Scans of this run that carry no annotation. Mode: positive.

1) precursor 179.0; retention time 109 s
s, over 33% | 101.0
m, 8 to 33% | 60.1, 81.1, 99.5, 100.0, 100.1, 102.0, 139.5, 163.0
w, up to 8% | 68.3, 90.5, 98.0, 101.1, 101.5, 107.0, 108.0, 109.0, 116.0, 118.0, 122.1, 132.0, 135.0, 135.0, 137.0, 140.5, 147.0, 159.0, 159.0

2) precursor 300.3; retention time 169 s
s, over 33% | 300.3
m, 8 to 33% | 140.1
w, up to 8% | 66.5, 97.1, 163.0, 177.0, 187.5, 195.0, 207.7, 213.5, 217.1, 221.1, 241.0, 241.5, 243.0, 243.2, 257.3, 263.7, 267.2, 271.2, 275.2, 276.0, 278.0, 280.0, 281.2, 285.2, 293.6, 300.0

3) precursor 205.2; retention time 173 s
s, over 33% | 178.1, 205.1
m, 8 to 33% | 122.1, 163.0, 179.1
w, up to 8% | 55.6, 87.1, 101.1, 101.7, 104.8, 123.0, 128.5, 132.6, 141.1, 144.0, 150.0, 151.0, 158.1, 158.5, 163.9, 181.0, 186.0, 186.9, 189.2, 191.0, 196.1, 197.1, 199.0

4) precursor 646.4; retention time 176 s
s, over 33% | 628.3, 630.3
m, 8 to 33% | 629.3, 631.3, 646.3
w, up to 8% | 173.1, 184.1, 188.1, 198.1, 224.0, 225.0, 225.1, 226.0, 227.0, 252.1, 273.1, 276.2, 280.1, 281.1, 282.1, 299.2, 300.1, 350.2, 366.0, 491.3, 505.3, 533.3, 598.3

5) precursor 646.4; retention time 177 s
s, over 33% | 628.3, 629.3, 630.3
m, 8 to 33% | 124.0, 224.0, 244.1, 276.2, 280.1, 631.3, 646.3
w, up to 8% | 140.1, 154.1, 184.1, 191.1, 201.1, 226.1, 229.1, 254.1, 265.2, 282.1, 299.2, 328.1, 344.2, 365.7, 477.3, 596.3, 629.4, 643.3

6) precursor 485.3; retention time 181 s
s, over 33% | 115.2, 301.1, 313.6, 337.3, 390.6, 412.3, 430.3, 470.3, 485.3
m, 8 to 33% | 147.1, 155.0, 156.8, 161.1, 178.1, 187.1, 194.3, 214.6, 227.0, 227.1, 245.0, 293.1, 325.5, 385.8, 390.1, 399.1, 413.3, 414.9, 421.2

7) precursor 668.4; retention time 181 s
s, over 33% | 668.3
m, 8 to 33% | 339.2, 422.2, 585.3, 632.3
w, up to 8% | 229.1, 242.1, 251.1, 321.1, 325.1, 340.2, 395.2, 423.2, 506.3, 516.2, 517.2, 528.5, 535.3, 550.3, 557.5, 567.2, 576.3, 586.3, 588.3, 633.3, 640.4, 653.2, 661.7

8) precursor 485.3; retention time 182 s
s, over 33% | 214.9, 217.1, 267.0, 295.2, 298.9, 325.0, 332.0, 355.1, 364.1, 403.6, 412.3, 413.3, 415.6, 426.9, 431.3, 444.7, 450.9, 453.0, 466.3, 470.3, 485.4

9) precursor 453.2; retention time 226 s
s, over 33% | 453.2
w, up to 8% | 64.9, 163.0, 177.1, 236.7, 239.0, 254.9, 279.9, 282.2, 296.2, 299.9, 315.5, 340.5, 351.9, 359.6, 365.9, 393.2, 393.5, 400.2, 410.1, 413.1, 413.3, 424.1, 429.8, 442.2, 450.2, 451.6, 453.3

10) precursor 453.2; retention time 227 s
s, over 33% | 453.2
w, up to 8% | 59.7, 137.9, 152.9, 236.9, 280.1, 284.4, 300.9, 304.3, 312.9, 341.1, 366.9, 437.3

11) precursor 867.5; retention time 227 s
s, over 33% | 453.2, 454.2
m, 8 to 33% | 437.2, 455.2
w, up to 8% | 159.0, 261.3, 353.7, 430.7, 441.3, 452.9, 453.3, 453.9, 456.2, 520.9, 558.7, 609.7, 616.5, 649.1, 699.8, 722.2, 732.8, 733.1, 773.6, 779.7, 794.2

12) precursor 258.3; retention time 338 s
s, over 33% | 258.3
m, 8 to 33% | 97.0, 192.9, 215.0, 223.5, 224.9, 231.6, 255.1, 256.3, 256.3
w, up to 8% | 102.1, 108.0, 113.1, 123.1, 157.1, 179.0, 180.9, 182.6, 189.2, 197.0, 198.9, 214.0, 222.1, 223.1, 241.9, 256.1, 256.3, 258.2

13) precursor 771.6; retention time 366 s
s, over 33% | 771.5
m, 8 to 33% | 231.1, 604.9
w, up to 8% | 108.0, 159.0, 201.0, 213.1, 220.9, 288.9, 296.0, 307.1, 347.2, 347.9, 356.9, 359.7, 402.1, 430.8, 528.8, 549.8, 551.9, 566.9, 600.7, 634.7, 636.2, 680.8, 682.7, 684.9, 709.9

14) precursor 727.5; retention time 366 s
s, over 33% | 727.5
w, up to 8% | 159.0, 164.9, 441.3, 456.2, 456.8, 470.9, 524.8, 567.8, 568.5, 579.2, 612.1, 618.8, 631.9, 641.3, 723.5, 727.3, 727.6

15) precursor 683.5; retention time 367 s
s, over 33% | 683.4
w, up to 8% | 171.1, 230.9, 232.9, 259.1, 278.9, 282.9, 285.9, 371.2, 398.8, 408.1, 417.1, 475.0, 506.8, 537.1, 541.9, 543.8, 550.8, 564.3, 603.9, 608.1, 611.8, 635.0, 636.0, 636.8, 638.8, 680.5, 683.3

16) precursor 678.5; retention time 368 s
s, over 33% | 227.0, 244.9, 291.2, 368.0, 396.8, 425.8, 437.0, 462.8, 557.4, 572.7, 661.4, 674.5, 678.5

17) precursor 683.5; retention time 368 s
s, over 33% | 683.4
w, up to 8% | 122.9, 159.0, 216.9, 227.0, 242.9, 243.1, 256.8, 367.2, 389.4, 413.4, 419.2, 436.2, 501.8, 523.8, 526.7, 554.9, 556.5, 558.8, 562.3, 582.7, 587.8, 608.3, 641.0, 679.4, 679.5, 681.4, 683.3

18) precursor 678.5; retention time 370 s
s, over 33% | 125.1, 172.1, 226.9, 257.1, 300.9, 371.2, 394.8, 423.1, 434.8, 475.0, 493.3, 542.9, 608.9, 631.4, 631.8, 661.5, 678.5

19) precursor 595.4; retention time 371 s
s, over 33% | 595.4
w, up to 8% | 157.1, 183.1, 192.7, 214.1, 239.1, 243.1, 259.1, 271.9, 331.2, 371.1, 388.8, 398.6, 406.0, 454.3, 461.9, 493.1, 507.3, 509.3, 510.3, 518.8, 519.1, 538.3, 552.1, 553.9, 554.2, 595.6, 595.8

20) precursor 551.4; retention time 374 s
s, over 33% | 551.4
w, up to 8% | 119.7, 126.9, 171.1, 192.9, 215.1, 232.9, 259.1, 271.1, 288.9, 306.8, 311.3, 331.2, 379.2, 393.9, 401.9, 410.2, 417.4, 425.2, 430.6, 450.2, 465.2, 471.2, 486.9, 491.1, 492.9, 506.8, 537.0

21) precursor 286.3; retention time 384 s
s, over 33% | 286.3
m, 8 to 33% | 220.9, 248.2, 284.3
w, up to 8% | 97.4, 134.1, 158.1, 164.2, 175.0, 201.1, 204.9, 233.6, 235.4, 239.2, 279.0, 282.6, 282.9, 284.2, 284.3

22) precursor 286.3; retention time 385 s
s, over 33% | 286.3
w, up to 8% | 52.5, 158.1, 197.7, 266.2, 268.3, 284.3, 286.4

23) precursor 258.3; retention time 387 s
s, over 33% | 258.3
m, 8 to 33% | 139.1, 256.3
w, up to 8% | 60.8, 113.1, 135.1, 161.1, 165.0, 179.3, 187.4, 202.0, 239.7, 241.3, 258.1

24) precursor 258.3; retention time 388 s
s, over 33% | 258.3
m, 8 to 33% | 50.0, 55.7, 59.3, 179.0, 212.1, 227.1, 239.1, 242.2
w, up to 8% | 49.0, 87.5, 89.8, 99.1, 123.6, 131.0, 141.2, 149.0, 149.4, 157.1, 158.9, 170.9, 180.5, 184.1, 188.5, 215.0, 232.9, 233.1, 256.3

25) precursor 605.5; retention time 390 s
s, over 33% | 605.4
m, 8 to 33% | 193.1, 216.9, 227.0, 242.9, 243.9, 317.9, 334.9, 363.2, 508.8, 602.6, 603.5
w, up to 8% | 97.1, 287.2, 335.2, 405.9, 467.2, 490.1, 521.1, 525.4, 562.8

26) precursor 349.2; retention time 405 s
s, over 33% | 349.2
m, 8 to 33% | 270.3, 288.9, 349.2
w, up to 8% | 90.8, 209.0, 253.0, 271.3, 291.0, 295.4, 304.9, 310.2, 324.7, 330.3, 339.2, 347.2, 347.2, 347.2, 349.3

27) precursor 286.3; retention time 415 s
s, over 33% | 286.3
m, 8 to 33% | 284.3
w, up to 8% | 56.5, 62.5, 93.5, 96.1, 120.9, 141.2, 151.5, 162.2, 166.7, 177.1, 193.0, 199.5, 207.1, 214.4, 215.1, 217.1, 220.5, 239.7, 247.4, 256.0, 263.2, 268.3, 271.6, 284.3, 286.1, 286.2

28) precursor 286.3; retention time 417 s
s, over 33% | 286.3
m, 8 to 33% | 284.3
w, up to 8% | 118.2, 122.1, 127.0, 141.2, 148.6, 157.2, 176.1, 184.2, 187.1, 191.4, 199.8, 220.9, 232.0, 233.5, 244.3, 269.3, 284.2, 284.3, 286.3, 286.7

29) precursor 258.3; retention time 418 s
s, over 33% | 258.3
m, 8 to 33% | 133.1
w, up to 8% | 88.1, 95.1, 96.6, 109.1, 111.1, 111.8, 133.1, 149.1, 174.0, 179.0, 212.9, 217.1, 223.6, 256.3, 256.3, 258.2

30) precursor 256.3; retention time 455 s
s, over 33% | 256.3
w, up to 8% | 102.1, 103.3, 119.1, 136.2, 144.1, 146.5, 149.3, 151.1, 177.2, 179.0, 187.0, 189.2, 191.9, 200.2, 202.1, 205.0, 207.2, 209.2, 213.9, 214.9, 219.1, 219.2, 220.9, 233.1, 248.2, 256.3, 256.4

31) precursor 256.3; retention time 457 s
s, over 33% | 256.3
m, 8 to 33% | 213.9
w, up to 8% | 123.1, 137.2, 156.2, 158.1, 159.1, 161.0, 180.6, 186.2, 192.5, 197.0, 205.0, 212.2, 215.0, 216.2, 219.1, 222.1, 223.0, 231.1, 232.9, 238.2, 245.7, 254.3, 256.3, 256.3

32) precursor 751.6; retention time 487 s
s, over 33% | 751.5
m, 8 to 33% | 227.0, 243.1, 262.9, 269.0, 311.3, 495.3, 498.3, 602.9, 680.5, 709.4, 711.4, 735.1
w, up to 8% | 159.0, 220.9, 232.0, 239.8, 281.2, 289.1, 313.3, 333.9, 476.3, 497.3, 524.8, 652.8, 707.8, 708.9, 749.0

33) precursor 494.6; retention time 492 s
s, over 33% | 494.6
m, 8 to 33% | 158.1, 159.0, 176.3, 220.9, 221.9, 226.9, 242.3, 288.9, 289.5, 326.2, 351.1, 358.2, 373.2, 375.2, 378.8, 383.1, 415.3, 425.9, 459.4, 475.4, 481.8, 488.3, 491.3, 494.3, 494.8
w, up to 8% | 207.3, 255.1

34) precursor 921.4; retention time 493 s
s, over 33% | 207.0, 227.0, 324.1, 362.9, 404.8, 432.9, 441.9, 471.8, 488.8, 559.5, 770.8, 775.0, 787.9, 804.2, 804.8, 829.7, 844.6, 867.3, 873.3, 877.4, 919.6, 921.7

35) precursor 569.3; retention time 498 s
s, over 33% | 569.2
m, 8 to 33% | 313.3, 362.9, 549.5
w, up to 8% | 152.1, 200.9, 220.9, 226.9, 263.1, 264.3, 264.3, 282.3, 282.9, 311.3, 312.3, 314.3, 315.3, 325.2, 467.5, 481.8, 492.4, 541.8, 549.6, 550.5, 552.6, 554.7, 567.5, 567.5

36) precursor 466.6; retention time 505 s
s, over 33% | 466.5
m, 8 to 33% | 214.3
w, up to 8% | 119.1, 156.0, 157.1, 181.1, 193.0, 194.9, 226.9, 239.1, 242.3, 260.9, 262.0, 265.0, 270.3, 289.9, 324.8, 346.1, 411.6, 412.3, 419.9, 422.9, 437.2, 446.5, 456.0, 464.3, 464.3

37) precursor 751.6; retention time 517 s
s, over 33% | 709.4, 751.5
m, 8 to 33% | 226.9, 311.3, 495.3, 497.3, 588.6, 710.4, 711.4, 712.4, 713.4, 739.4, 749.5, 751.6
w, up to 8% | 127.0, 243.1, 280.2, 288.2, 339.2, 482.8, 499.3, 507.1, 527.1, 546.8, 585.4, 590.5, 714.4, 748.0

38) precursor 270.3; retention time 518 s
s, over 33% | 270.3
w, up to 8% | 62.1, 72.9, 118.0, 123.1, 134.0, 135.1, 155.1, 158.1, 159.0, 175.2, 177.0, 188.9, 191.1, 195.1, 254.3, 268.3

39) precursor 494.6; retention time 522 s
s, over 33% | 494.6
m, 8 to 33% | 220.9, 288.9
w, up to 8% | 155.0, 159.0, 184.9, 227.0, 247.9, 270.3, 280.1, 285.2, 289.9, 290.9, 433.1, 492.3, 492.6, 494.5

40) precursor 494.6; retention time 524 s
s, over 33% | 494.6
m, 8 to 33% | 64.9, 166.1, 226.9, 288.9, 319.8, 362.9, 385.3, 473.3, 492.6
w, up to 8% | 103.9, 202.9, 220.9, 282.9, 283.3, 314.9, 356.9, 366.5, 373.3, 379.1, 381.4, 401.2, 428.7, 439.4, 461.3

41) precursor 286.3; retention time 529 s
s, over 33% | 284.3, 286.3
w, up to 8% | 76.3, 103.7, 115.1, 116.1, 116.1, 130.1, 134.0, 170.1, 173.2, 182.0, 220.9, 226.4, 267.9, 269.3, 284.2, 284.7, 286.1, 286.4

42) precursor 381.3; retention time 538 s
s, over 33% | 381.3
m, 8 to 33% | 364.3, 381.4
w, up to 8% | 109.1, 145.9, 176.0, 219.1, 226.9, 250.9, 267.1, 283.9, 301.2, 303.2, 313.2, 313.3, 326.8, 331.2, 334.2, 343.1, 364.4, 379.1, 379.2, 381.2

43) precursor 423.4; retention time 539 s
s, over 33% | 423.3
m, 8 to 33% | 363.2
w, up to 8% | 91.0, 123.1, 150.1, 220.9, 221.0, 261.1, 288.9, 291.2, 313.2, 329.3, 355.2, 405.3, 417.1, 421.2, 421.5

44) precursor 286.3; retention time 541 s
s, over 33% | 286.3
m, 8 to 33% | 284.3
w, up to 8% | 56.2, 65.8, 102.6, 103.1, 186.1, 220.9, 237.8, 247.9, 268.3, 269.2, 269.3, 284.3

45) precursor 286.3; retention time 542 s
s, over 33% | 286.3
m, 8 to 33% | 284.3
w, up to 8% | 103.4, 104.9, 105.9, 109.1, 122.0, 135.1, 184.9, 185.2, 206.9, 210.1, 218.0, 220.9, 268.3, 272.2, 286.1, 286.3

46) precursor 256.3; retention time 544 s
s, over 33% | 256.3
m, 8 to 33% | 238.2
w, up to 8% | 60.4, 107.1, 116.1, 144.9, 145.9, 146.1, 163.0, 165.1, 172.2, 176.1, 179.0, 195.9, 199.6, 217.0, 224.2, 225.0, 237.2, 239.8, 250.0, 256.2

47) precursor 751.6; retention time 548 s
s, over 33% | 709.4, 710.4, 711.4, 751.5
m, 8 to 33% | 227.0, 430.9, 495.3, 574.6, 712.4, 751.4
w, up to 8% | 236.1, 239.2, 243.1, 250.1, 260.1, 267.1, 313.3, 314.3, 470.3, 496.3, 497.3, 521.2, 574.5, 594.5, 681.8, 713.4, 736.6, 748.7

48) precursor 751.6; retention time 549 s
s, over 33% | 709.4, 710.4, 711.4, 751.5
m, 8 to 33% | 242.9, 495.3, 496.3, 497.3, 712.4, 736.6, 749.5
w, up to 8% | 164.9, 227.0, 250.3, 262.3, 264.3, 280.3, 388.2, 430.9, 455.3, 469.3, 584.5, 627.9, 677.0, 695.3, 696.5, 737.6, 750.0

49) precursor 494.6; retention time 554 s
s, over 33% | 494.6
m, 8 to 33% | 270.3, 288.9
w, up to 8% | 115.1, 227.0, 270.9, 290.9, 294.9, 299.1, 314.3, 356.9, 357.1, 357.3, 362.9, 381.3, 419.2, 420.4, 425.6, 432.7, 439.2, 442.2, 451.8, 488.6, 489.8, 492.5, 494.3, 494.6, 495.0

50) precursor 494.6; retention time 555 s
s, over 33% | 494.6
m, 8 to 33% | 227.0, 288.9, 290.9
w, up to 8% | 159.0, 186.9, 220.9, 243.3, 252.9, 265.6, 270.3, 283.1, 341.3, 356.9, 358.2, 363.3, 366.9, 381.3, 385.2, 395.3, 424.9, 448.3, 452.9, 469.1, 471.7, 494.3, 494.4, 495.0

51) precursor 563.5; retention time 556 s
s, over 33% | 563.5
m, 8 to 33% | 159.0, 288.9, 313.3, 362.9, 430.9, 549.5, 561.5
w, up to 8% | 132.7, 158.9, 227.0, 240.3, 251.1, 257.2, 265.2, 294.9, 311.3, 365.1, 384.2, 424.9, 431.9, 439.1, 449.4, 495.0, 510.8, 559.4, 561.3, 563.9

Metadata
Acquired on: maXis
Method: LC-ESI-qToF MS/MS, maXis
Run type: blank
Project: Cyanobacteria
MassIVE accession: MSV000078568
